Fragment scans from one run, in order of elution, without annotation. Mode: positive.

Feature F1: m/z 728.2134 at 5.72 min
- 0-5%: 86.099; 124.992; 146.981; 185.072; 219.171; 476.318; 523.484; 545.466; 666.497; 667.501; 669.480; 718.567; 720.547; 726.188
- 5-20%: 542.479; 569.458; 666.478; 669.425; 693.458; 707.541; 718.534; 719.541; 725.538
- 20-100%: 184.072; 703.587; 725.566

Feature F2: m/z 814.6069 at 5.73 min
- 0-5%: 629.547
- 5-20%: 184.072
- 20-100%: 756.555; 814.606

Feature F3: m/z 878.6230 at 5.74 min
- 0-5%: 313.271; 377.304; 387.288; 536.497; 860.614
- 5-20%: 861.552
- 20-100%: 601.520

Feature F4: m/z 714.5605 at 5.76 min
- 0-5%: 531.495
- 5-20%: 542.495; 655.498; 666.483
- 20-100%: 184.073; 573.489; 703.581

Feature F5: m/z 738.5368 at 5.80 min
- 5-20%: 311.259
- 20-100%: 597.490

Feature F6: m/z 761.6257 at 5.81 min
- 5-20%: 576.511; 761.625
- 20-100%: 184.073; 703.578

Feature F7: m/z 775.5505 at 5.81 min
- 0-5%: 184.073; 603.543; 739.551
- 5-20%: 590.526; 757.544
- 20-100%: 339.289; 775.560

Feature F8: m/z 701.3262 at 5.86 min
- 0-5%: 538.525
- 5-20%: 184.074; 521.516; 539.523; 559.476
- 20-100%: 560.477

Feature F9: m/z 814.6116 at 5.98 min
- 5-20%: 184.072; 629.537
- 20-100%: 756.555; 814.606

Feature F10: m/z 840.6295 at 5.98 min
- 0-5%: 653.545; 654.545; 757.571
- 5-20%: 184.072; 655.550
- 20-100%: 782.571; 840.617

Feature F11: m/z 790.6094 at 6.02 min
- 0-5%: 404.391; 649.509
- 5-20%: 184.073; 369.353
- 20-100%: 732.555; 790.608

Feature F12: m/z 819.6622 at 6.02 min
- 0-5%: 339.289; 340.299; 365.312; 366.308; 802.589
- 5-20%: 184.074; 819.663
- 20-100%: 732.554

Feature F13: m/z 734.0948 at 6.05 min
- 0-5%: 125.000; 186.078
- 20-100%: 184.074; 185.077

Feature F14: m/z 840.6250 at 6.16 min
- 0-5%: 653.554; 654.554
- 5-20%: 184.072; 655.556
- 20-100%: 782.572

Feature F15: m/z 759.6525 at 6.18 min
- 0-5%: 86.098; 166.063; 184.856; 495.329; 523.362; 576.508
- 5-20%: 125.000; 184.963; 757.155
- 20-100%: 184.073; 185.076

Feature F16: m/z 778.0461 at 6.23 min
- 0-5%: 86.100; 341.322; 342.304; 363.175; 476.303; 476.325; 477.324; 490.793; 505.345; 508.810; 575.524; 576.498; 591.567; 592.522; 593.558; 623.529; 637.548; 650.921; 720.534; 737.433; 758.589; 759.630; 770.501
- 5-20%: 184.071; 504.339; 592.552; 593.528; 623.496; 636.511; 637.522
- 20-100%: 778.046

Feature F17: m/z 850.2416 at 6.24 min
- 0-5%: 207.031; 221.081; 223.071; 281.042; 281.061; 371.135; 385.281; 519.174; 615.530; 763.473; 768.561
- 5-20%: 266.998; 297.084; 341.016; 429.088; 445.118; 503.120; 651.506; 651.536; 815.184; 815.222
- 20-100%: 355.068; 371.101; 665.550; 850.245

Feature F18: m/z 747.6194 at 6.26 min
- 0-5%: 86.097
- 5-20%: 124.999; 745.189
- 20-100%: 184.073; 185.075

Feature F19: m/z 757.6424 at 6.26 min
- 0-5%: 124.997; 185.076; 746.582
- 20-100%: 184.073

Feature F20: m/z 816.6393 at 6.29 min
- 0-5%: 629.550; 630.557; 674.523
- 5-20%: 184.072
- 20-100%: 631.555; 675.528; 758.570

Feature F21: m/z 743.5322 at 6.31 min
- 0-5%: 313.272; 314.277; 315.280; 599.506
- 5-20%: 184.073; 600.504; 601.509
- 20-100%: 602.516; 743.539

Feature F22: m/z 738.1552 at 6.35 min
- 0-5%: 120.967; 187.085; 441.229; 599.523; 615.499; 679.463; 716.565
- 5-20%: 164.006; 185.078; 186.076; 576.509; 695.512; 736.156
- 20-100%: 184.074; 575.507; 597.489; 695.467

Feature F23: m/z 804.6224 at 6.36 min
- 5-20%: 184.073; 649.521
- 20-100%: 746.574; 804.614

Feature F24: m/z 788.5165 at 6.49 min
- 0-5%: 187.080; 784.605; 786.029
- 5-20%: 164.008; 185.075; 186.077; 625.516
- 20-100%: 184.073; 603.534; 647.502; 745.479

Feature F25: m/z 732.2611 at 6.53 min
- 0-5%: 125.000; 591.527; 714.602
- 5-20%: 185.077
- 20-100%: 184.073

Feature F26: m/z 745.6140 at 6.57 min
- 0-5%: 185.076
- 5-20%: 602.521; 603.528
- 20-100%: 184.073; 604.527

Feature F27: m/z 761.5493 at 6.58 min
- 0-5%: 86.098; 184.856; 496.339; 497.344; 505.348; 523.359; 578.522
- 5-20%: 125.000; 184.962; 759.161
- 20-100%: 184.073; 185.075

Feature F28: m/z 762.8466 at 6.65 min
- 0-5%: 86.097
- 5-20%: 124.999; 760.162
- 20-100%: 184.072; 185.075; 186.077

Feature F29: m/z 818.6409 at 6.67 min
- 0-5%: 810.605
- 5-20%: 184.073; 633.570; 677.547; 818.638
- 20-100%: 760.588

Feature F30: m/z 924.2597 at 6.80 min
- 0-5%: 184.074; 223.067; 267.003; 267.012; 281.075; 297.073; 326.966; 427.732; 463.145; 503.119; 519.162; 651.156; 836.646; 837.599
- 5-20%: 281.051; 341.020; 371.102; 889.227; 889.269
- 20-100%: 355.070; 429.093; 445.123; 924.273

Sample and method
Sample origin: Homo sapiens
Run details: treatment: oleic acid 200 uM; medium: delipidated serum DMEM; method: positive mode QTOF lipidomics; time: 24 h; genotype: PPP1R3B overexpression; material: cultured hepatoma cells; strain: HuH-7 Lok
Study: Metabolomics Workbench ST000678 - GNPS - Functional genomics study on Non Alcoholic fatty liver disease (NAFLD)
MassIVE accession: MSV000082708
